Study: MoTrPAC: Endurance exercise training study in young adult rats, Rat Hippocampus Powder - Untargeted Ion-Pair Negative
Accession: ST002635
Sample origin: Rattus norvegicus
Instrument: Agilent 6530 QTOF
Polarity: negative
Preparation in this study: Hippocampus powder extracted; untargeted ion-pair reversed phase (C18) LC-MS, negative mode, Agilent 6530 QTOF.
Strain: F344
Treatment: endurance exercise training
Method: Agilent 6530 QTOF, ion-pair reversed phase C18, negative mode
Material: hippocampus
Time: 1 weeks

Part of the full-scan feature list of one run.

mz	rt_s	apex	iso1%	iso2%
200.056	144	9.6e2	-	-
478.142	145	3.8e3	29	-
360.999	145	2.4e3	-	-
523.157	145	2.4e3	-	-
643.175	145	2.4e3	-	-
665.158	145	1.6e3	-	-
645.169	145	1.4e3	-	-
99.926	145	1.4e3	-	-
983.001	145	1.3e3	-	-
683.115	145	1.2e3	-	-
342.988	145	1.2e3	-	-
663.155	145	9.6e2	-	-
738.176	145	9.5e2	-	-
570.012	145	8.5e2	-	-
554.128	146	3.5e3	-	-
430.077	146	2.9e3	-	-
472.125	146	2.6e3	-	-
662.188	146	2.1e3	-	-
494.109	146	2.0e3	-	-
540.043	146	1.7e3	-	-
784.294	146	1.5e3	-	-
707.202	146	1.3e3	-	-
618.220	146	1.3e3	-	-
681.143	146	1.1e3	-	-
443.002	146	1.1e3	-	-
807.177	146	1.0e3	-	-
658.111	146	1.0e3	-	-
565.030	146	9.2e2	-	-
509.114	147	2.4e3	-	-
572.101	147	2.4e3	-	-
543.051	147	1.9e3	-	-
534.073	147	1.9e3	-	-
325.065	147	1.9e3	-	-
628.043	147	1.5e3	-	-
591.112	147	1.5e3	-	-
536.059	147	1.3e3	-	-
783.103	147	1.0e3	-	-
814.059	147	9.0e2	-	-
576.110	148	2.0e3	-	-
347.047	148	1.6e3	-	-
134.048	148	1.4e3	-	-
692.059	148	1.3e3	-	-
407.067	148	1.2e3	-	-
574.094	148	1.1e3	-	-
656.174	148	1.1e3	-	-
612.043	148	9.5e2	-	-
1041.038	148	8.5e2	-	-
359.003	149	3.3e3	-	-
441.007	149	2.5e3	-	-
401.051	149	2.4e3	-	-
618.059	149	1.5e3	-	-
416.018	149	1.1e3	-	-
523.012	149	1.1e3	-	-
124.008	149	9.9e2	-	-
516.993	149	9.5e2	-	-
525.006	149	9.2e2	-	-
710.046	150	1.2e3	-	-
483.054	150	1.0e3	-	-
429.052	150	1.0e3	-	-
550.055	150	8.6e2	-	-
423.034	151	2.5e3	-	-
505.036	151	2.1e3	-	-
587.037	151	1.2e3	-	-
1051.949	152	1.3e3	-	-
802.972	153	9.5e2	-	-
740.943	153	8.8e2	-	-
712.039	153	8.7e2	-	-
957.968	153	8.6e2	-	-
627.012	153	8.6e2	-	-
556.970	154	2.1e3	-	-
217.003	154	2.0e3	-	-
664.010	154	1.2e3	-	-
687.994	154	8.6e2	-	-
736.936	154	8.5e2	-	-
620.991	155	1.6e3	-	-
656.950	155	1.4e3	-	-
714.958	155	1.4e3	-	-
381.009	155	1.2e3	-	-
720.974	155	1.2e3	-	-
732.931	155	1.1e3	-	-
299.006	155	1.1e3	-	-
1080.940	155	9.9e2	-	-
680.962	155	8.8e2	-	-
463.012	156	2.1e3	-	-
574.945	156	1.3e3	-	-
598.950	156	9.0e2	-	-
538.999	157	2.4e3	-	-
374.993	157	1.9e3	-	-
480.985	157	1.7e3	-	-
638.972	157	1.6e3	30	-
545.012	157	1.5e3	-	-
1039.935	157	1.3e3	-	-
398.980	157	1.1e3	-	-
614.923	157	9.9e2	-	-
476.965	157	9.8e2	-	-
658.942	157	9.7e2	-	-
592.938	157	8.5e2	-	-
456.994	158	1.7e3	-	-
141.017	158	1.3e3	-	-
734.924	158	1.1e3	-	-
